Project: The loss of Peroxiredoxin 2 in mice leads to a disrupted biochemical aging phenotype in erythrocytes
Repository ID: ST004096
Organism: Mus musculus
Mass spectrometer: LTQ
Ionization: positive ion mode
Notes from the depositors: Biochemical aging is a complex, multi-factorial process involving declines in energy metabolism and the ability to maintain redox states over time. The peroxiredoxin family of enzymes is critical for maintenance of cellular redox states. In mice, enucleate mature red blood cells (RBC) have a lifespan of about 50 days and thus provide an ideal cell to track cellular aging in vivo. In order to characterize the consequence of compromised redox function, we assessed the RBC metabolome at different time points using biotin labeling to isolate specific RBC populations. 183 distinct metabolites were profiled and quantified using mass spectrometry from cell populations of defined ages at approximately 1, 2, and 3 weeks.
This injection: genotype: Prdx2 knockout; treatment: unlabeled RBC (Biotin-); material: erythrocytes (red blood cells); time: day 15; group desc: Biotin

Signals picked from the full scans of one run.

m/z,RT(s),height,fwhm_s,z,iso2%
652.3,287,1.1e5,2,-,-
171.1,287,1.1e5,2,-,-
188.1,287,1.0e5,2,-,-
642.1,287,1.0e5,2,-,-
815.3,287,1.0e5,2,-,-
565.1,287,3.1e5,2,-,-
665.5,287,3.0e5,2,-,-
664.6,287,3.0e5,2,-,-
666.6,287,2.6e5,2,-,-
557.7,287,2.3e5,2,1,-
661.1,287,1.7e5,2,-,-
650.8,287,1.3e5,2,1,-
826.2,287,1.2e5,2,1,-
659.8,287,1.2e5,3,-,-
158.2,287,1.1e5,2,-,-
673.4,288,4.0e5,2,-,-
674.4,288,3.7e5,2,1,-
683.3,288,3.4e5,2,-,-
572.4,288,2.6e5,2,-,-
571.6,288,2.6e5,2,-,-
678.8,288,2.5e5,2,-,-
573.3,288,2.1e5,2,-,-
669.9,288,1.8e5,2,1,-
848.2,288,1.6e5,2,1,-
568.7,288,1.4e5,1,-,-
668.6,288,1.2e5,2,-,-
672.0,288,1.2e5,2,-,-
837.2,288,1.1e5,2,-,-
839.8,288,1.0e5,2,-,-
838.3,288,9.4e4,1,-,-
663.2,288,9.1e4,2,-,-
691.1,288,4.5e5,2,1,-
682.4,288,3.8e5,2,-,-
579.1,288,3.2e5,2,-,-
684.2,288,2.5e5,2,1,-
687.5,288,2.0e5,2,-,-
244.1,288,1.4e5,2,-,-
689.5,288,1.3e5,2,1,-
583.2,288,1.2e5,1,-,-
696.7,288,1.1e5,2,-,-
577.7,288,9.6e4,2,-,-
576.5,288,9.2e4,2,-,-
860.6,288,9.2e4,2,-,-
699.9,289,4.9e5,2,-,-
594.4,289,4.0e5,2,1,14
700.8,289,3.8e5,2,-,-
709.6,289,3.3e5,2,1,-
586.2,289,3.1e5,2,-,-
701.7,289,2.9e5,2,-,-
705.7,289,2.0e5,2,1,-
587.9,289,1.8e5,1,-,-
255.9,289,1.5e5,3,1,-
696.1,289,1.4e5,2,-,-
705.0,289,1.3e5,2,-,-
693.8,289,1.3e5,3,-,-
861.7,289,1.1e5,1,1,-
870.1,289,9.6e4,2,-,-
593.6,289,5.9e5,2,-,-
601.0,289,5.5e5,2,-,-
601.8,289,5.3e5,2,1,-
708.7,289,4.2e5,2,-,-
717.4,289,4.1e5,2,-,-
719.4,289,2.3e5,2,1,-
591.0,289,1.7e5,2,-,-
583.8,289,1.2e5,1,-,-
591.5,289,1.0e5,3,-,-
893.6,289,9.7e4,2,-,-
448.1,289,9.2e4,2,1,-
616.3,289,1.4e6,2,1,12
608.4,289,8.0e5,2,1,26
615.6,289,4.9e5,2,-,-
718.1,289,2.6e5,2,-,-
727.2,289,2.3e5,2,1,-
714.0,289,2.2e5,2,-,-
731.6,289,2.1e5,2,-,-
598.1,289,1.5e5,2,-,-
914.4,289,9.5e4,2,1,-
598.7,289,9.1e4,2,-,-
623.0,290,6.4e5,2,1,-
735.1,290,4.8e5,1,-,-
624.5,290,2.4e5,2,-,-
620.2,290,2.3e5,2,-,-
737.2,290,2.2e5,2,1,-
611.5,290,1.2e5,2,-,-
733.3,290,1.0e5,3,-,-
926.3,290,9.3e4,2,-,-
630.5,290,8.5e5,2,1,16
638.4,290,5.8e5,2,1,-
752.6,290,3.8e5,2,-,-
761.5,290,3.5e5,2,-,-
762.5,290,3.3e5,1,1,-
753.5,290,3.2e5,2,1,-
743.9,290,3.2e5,2,-,-
627.3,290,1.7e5,2,-,-
634.8,290,1.6e5,2,-,-
628.1,290,1.6e5,2,1,-
749.2,290,1.5e5,2,1,-
549.7,290,1.4e5,2,-,-
652.4,291,6.2e5,2,1,-
645.0,291,6.1e5,2,1,-
637.7,291,6.1e5,2,-,-
770.4,291,5.0e5,2,-,-
642.1,291,2.2e5,2,1,-
631.2,291,1.9e5,4,-,-
780.0,291,1.9e5,2,-,-
639.1,291,1.7e5,2,-,-
555.3,291,1.2e5,2,-,-
636.6,291,1.2e5,3,-,-
543.1,291,1.0e5,2,-,-
947.4,291,1.0e5,2,-,-
659.7,291,3.7e5,2,1,-
568.0,291,2.4e5,2,-,-
661.4,291,2.3e5,3,-,-
562.5,291,2.2e5,2,-,-
806.3,291,2.0e5,1,1,21
788.0,291,1.8e5,2,1,-
781.1,291,1.6e5,2,1,-
681.8,291,1.5e5,2,-,-
649.6,291,1.5e5,2,-,-
651.1,291,1.2e5,2,-,-
656.9,291,1.2e5,2,-,-
797.7,291,1.0e5,2,-,-
648.4,291,9.7e4,1,-,-
657.6,291,9.3e4,2,-,-
674.4,291,3.7e5,1,-,-
666.9,291,3.1e5,3,-,-
675.3,291,3.0e5,2,-,-
587.0,291,2.9e5,3,-,-
581.3,291,2.6e5,2,1,-
593.3,291,2.4e5,1,-,-
689.0,291,2.3e5,2,-,-
667.7,291,2.2e5,2,-,-
574.9,291,2.0e5,2,1,-
574.4,291,1.8e5,2,-,-
683.2,291,1.8e5,2,-,-
580.5,291,1.7e5,2,-,-
678.8,291,1.3e5,1,-,-
815.4,291,1.3e5,2,-,-
671.6,291,1.2e5,2,-,-
665.4,291,9.6e4,2,-,-
600.2,292,2.2e5,2,1,-
689.9,292,2.2e5,2,-,-
696.5,292,1.8e5,2,-,-
588.4,292,1.5e5,2,-,-
599.5,292,1.3e5,2,-,-
693.8,292,1.2e5,3,-,-
612.3,292,1.8e5,3,1,-
618.7,292,1.4e5,2,-,-
605.9,292,1.0e5,2,-,-
711.0,292,9.7e4,2,-,-
607.4,292,9.4e4,2,-,-
288.3,294,5.2e5,2,1,9
186.2,294,3.1e5,2,1,-
418.2,294,1.0e5,2,-,-
403.9,295,1.0e5,2,1,-
225.2,295,1.6e5,2,1,-
218.1,295,9.2e4,2,-,-
811.1,296,1.1e5,2,-,-
344.3,296,1.7e5,2,-,-
304.3,296,9.2e4,2,-,-
288.3,297,2.3e6,2,1,3
244.3,298,1.5e5,2,-,-
347.0,298,1.7e5,2,1,-
812.0,301,1.4e5,2,-,-
130.2,301,1.2e5,59,-,-
411.9,301,9.1e4,2,-,-
811.0,301,1.5e5,2,-,-
248.0,302,2.2e5,2,1,17
231.1,302,1.2e5,2,-,-
332.3,302,1.2e5,4,-,-
316.4,303,9.6e5,2,1,4
292.0,303,6.4e5,2,1,-
297.2,303,2.9e5,2,1,-
394.5,303,1.4e5,12,-,-
372.3,303,9.4e4,2,1,24
300.2,304,9.4e5,1,1,-
232.1,304,3.2e5,2,1,-
263.9,304,2.9e5,2,1,-
269.2,304,1.9e5,2,1,-
215.1,304,1.8e5,2,-,-
398.3,304,1.0e5,1,-,-
284.3,305,1.2e5,2,-,-
291.2,305,9.1e4,2,-,-
302.3,305,1.2e6,2,1,-
424.4,305,1.5e5,1,1,-
254.1,305,1.0e5,2,-,-
432.0,306,3.5e6,1,1,5
102.2,306,5.3e5,153,-,-
474.0,306,2.9e5,1,1,-
446.1,306,1.6e5,2,1,-
437.2,306,6.6e5,1,1,5
431.3,306,5.5e5,2,-,-
234.0,306,1.3e5,4,-,-
239.1,306,9.9e4,2,-,-
217.1,306,9.5e4,7,-,-
400.4,307,1.4e6,2,1,6
426.4,307,6.1e5,1,1,-
417.2,307,3.1e5,2,-,-
262.0,308,3.7e6,1,1,2
245.0,308,1.4e6,1,-,-
510.7,308,2.2e5,1,1,-
684.8,308,1.9e5,2,-,-
267.2,309,7.9e5,1,1,-
216.0,309,1.5e5,2,-,-
362.1,309,1.1e5,3,-,-
165.0,309,9.2e4,24,-,-
418.4,309,1.5e5,8,-,-
403.9,309,1.2e5,2,-,-
411.5,309,1.2e5,4,-,-
435.0,309,1.1e5,4,-,-
428.4,309,3.9e5,1,1,16
246.0,310,5.4e6,2,1,1
277.9,310,3.6e6,2,1,3
229.1,310,1.7e6,2,1,-
283.2,310,1.4e6,2,1,4
277.2,310,1.3e6,2,-,-
762.3,310,4.7e5,2,1,-
251.2,310,3.9e5,2,1,-
536.6,310,1.8e5,2,-,-
260.0,310,1.5e5,2,-,-
537.5,310,1.5e5,2,1,-
700.9,310,1.2e5,2,1,-
695.5,310,1.1e5,2,1,-
354.2,311,1.5e7,2,1,3
359.3,311,6.1e6,2,1,3
336.8,311,9.5e5,2,1,-
732.3,311,2.1e5,2,1,-
389.3,311,1.9e5,2,-,-
336.1,311,1.5e5,2,-,-
764.3,312,5.6e5,7,1,10
384.2,312,2.5e5,3,-,-
376.3,312,1.1e5,3,-,-
324.3,312,2.3e7,2,1,3
323.6,312,3.4e6,2,-,-
647.1,312,2.8e6,1,1,10
346.3,312,2.3e6,2,1,3
746.3,312,1.3e6,2,1,15
670.3,312,6.7e5,2,1,7
668.5,312,5.2e5,2,-,-
778.0,312,3.3e5,2,1,18
377.4,312,2.6e5,2,1,-
322.5,312,2.5e5,2,-,-
345.3,312,2.3e5,3,-,-
341.1,312,1.8e5,3,-,-
991.9,312,1.7e5,1,-,-
739.9,312,1.1e5,2,1,18
342.0,312,9.7e4,2,-,-
489.3,312,9.6e4,2,-,-
382.9,312,3.0e5,2,-,-
321.3,312,1.2e5,2,-,-
375.2,313,2.2e5,2,-,-
276.1,313,1.1e5,2,-,-
760.3,314,1.2e5,2,-,-
367.4,314,1.6e5,2,-,-
660.3,314,1.1e5,2,1,-
297.3,314,1.5e5,2,-,-
243.2,314,9.5e4,2,-,-
292.0,314,9.3e4,2,-,-
260.1,315,2.6e5,2,1,-
774.3,315,2.0e5,2,1,17
546.3,315,1.1e5,2,1,-
417.3,316,2.4e5,3,-,-
811.4,316,2.3e5,5,-,-
375.4,316,1.5e5,2,-,-
411.3,316,1.4e5,10,-,-
368.3,316,1.3e5,3,-,-
810.6,316,1.6e5,3,-,-
805.9,316,1.3e5,4,-,-
826.5,316,1.2e5,2,1,-
824.4,316,9.5e4,2,1,-
322.3,316,2.1e5,2,-,-
329.9,317,7.0e5,2,1,-
335.2,317,1.8e5,2,-,-
329.2,317,1.6e5,2,-,-
313.1,317,1.3e5,2,-,-
445.4,317,1.2e5,6,-,-
290.1,317,1.3e5,2,-,-
438.8,317,1.0e5,3,-,-
835.3,317,1.0e5,2,-,-
481.9,317,9.7e4,3,1,-
422.4,317,9.4e4,4,-,-
279.0,318,7.5e5,2,1,-
423.1,318,4.1e5,4,1,-
434.2,318,1.9e5,4,-,-
301.2,318,1.9e5,2,-,-
857.0,318,1.5e5,4,-,-
338.0,318,1.4e5,3,-,-
436.8,318,9.3e4,6,-,-
859.0,318,5.3e5,4,1,19
863.0,318,2.6e5,3,1,25
857.6,318,2.1e5,3,-,-
854.9,318,1.5e5,4,1,-
419.1,318,1.3e6,4,1,10
274.1,318,3.7e5,2,1,-
441.3,318,3.1e5,5,1,12
853.4,318,3.0e5,3,1,-
311.3,318,1.3e5,2,1,-
306.0,318,1.2e5,2,-,-
862.1,318,1.1e5,4,-,-
440.1,318,1.0e5,4,-,-
433.4,318,9.1e4,4,-,-
435.3,319,4.8e5,4,-,-
257.2,319,1.9e5,2,-,-
399.2,319,1.8e5,2,-,-
852.5,319,1.6e5,3,-,-
273.4,319,1.4e5,2,-,-
435.7,319,3.8e5,4,-,-
477.9,319,3.0e5,5,1,-
858.2,319,2.2e5,4,-,-
200.2,319,1.0e5,2,-,-
834.8,320,1.5e5,7,1,27
405.3,321,1.7e5,2,1,-
376.1,321,1.2e5,2,-,-
756.5,321,1.1e5,3,-,-
381.3,321,9.5e4,4,-,-
400.1,321,6.1e5,2,1,14
290.0,321,2.5e5,2,-,-
412.0,321,1.2e5,9,-,-
756.3,321,9.1e4,3,-,-
410.3,322,9.8e4,4,-,-
396.1,322,1.0e6,3,1,7
344.2,322,1.1e5,3,-,-
550.7,322,2.0e5,2,1,-
380.1,322,1.9e5,2,-,-
302.1,322,1.1e5,2,-,-
385.3,322,1.0e5,4,-,-
382.2,322,9.5e4,6,-,-
520.1,323,5.4e5,2,1,12
304.1,323,2.9e5,2,1,-
525.4,323,2.1e5,2,-,-
386.2,323,1.1e5,3,-,-
417.3,324,2.6e5,4,-,-
812.4,324,2.6e5,5,1,-
805.5,324,1.9e5,2,1,-
826.0,324,1.1e5,4,1,-
414.1,324,1.1e5,2,-,-
827.6,324,9.6e4,1,1,-
431.3,324,9.6e4,2,-,-
214.3,324,1.8e5,2,-,-
352.0,324,3.7e5,2,-,-
357.2,324,9.3e4,2,-,-
472.1,325,6.2e5,2,1,7
477.4,325,2.6e5,2,-,-
380.1,325,2.6e5,2,-,-
400.2,325,1.4e5,2,-,-
526.1,326,1.3e6,2,1,-
548.2,326,2.6e5,2,1,-
782.5,326,2.4e5,4,1,21
470.2,326,4.0e5,2,1,-
475.4,326,1.3e5,2,-,-
804.5,326,1.1e5,7,-,-
566.3,326,1.1e5,2,1,-
502.1,326,2.9e6,2,1,6
524.3,326,4.1e5,2,-,-
544.3,326,3.0e5,1,1,-
520.3,327,3.9e5,2,1,-
542.3,327,1.1e5,2,1,-
478.1,327,1.4e5,2,1,-
444.1,327,1.1e5,4,-,-
678.4,327,2.0e5,2,1,24
722.4,327,1.6e5,2,1,-
766.4,327,1.0e5,3,-,-
414.2,328,1.1e6,2,1,7
590.3,328,3.3e5,2,1,-
634.4,328,2.6e5,2,1,18
411.6,328,1.4e5,2,-,-
595.5,328,1.3e5,2,1,-
530.2,328,1.2e5,2,1,-
825.8,328,9.5e4,1,-,-
458.2,328,6.9e5,2,1,-
419.3,328,4.8e5,3,-,-
463.4,328,4.2e5,2,1,-
546.3,328,4.0e5,2,1,-
426.0,328,3.3e5,4,1,-
528.2,328,3.1e5,2,1,-
507.4,328,2.8e5,2,1,18
382.2,328,2.1e5,1,-,-
318.1,328,2.0e5,3,1,-
551.5,328,1.9e5,2,1,-
323.5,328,1.8e5,3,-,-
828.5,329,2.6e5,2,1,-
370.1,329,2.3e5,1,1,10
413.5,329,1.5e5,4,-,-
830.6,329,1.5e5,2,1,-
740.3,329,1.3e5,5,-,-
375.3,329,1.1e5,3,-,-
322.3,329,9.7e4,3,-,-
307.0,329,1.4e6,2,1,-
470.2,329,7.8e5,1,1,-
365.8,329,4.8e5,2,1,-
329.2,329,4.6e5,2,1,-
418.6,329,1.7e5,3,-,-
475.4,329,1.5e5,1,1,-
431.3,329,1.1e5,7,-,-
826.5,330,3.1e5,2,-,-
417.3,330,2.8e5,2,-,-
806.6,330,1.8e5,2,-,-
411.2,330,1.8e5,5,-,-
824.6,330,1.3e5,2,-,-
302.1,330,1.1e5,2,-,-
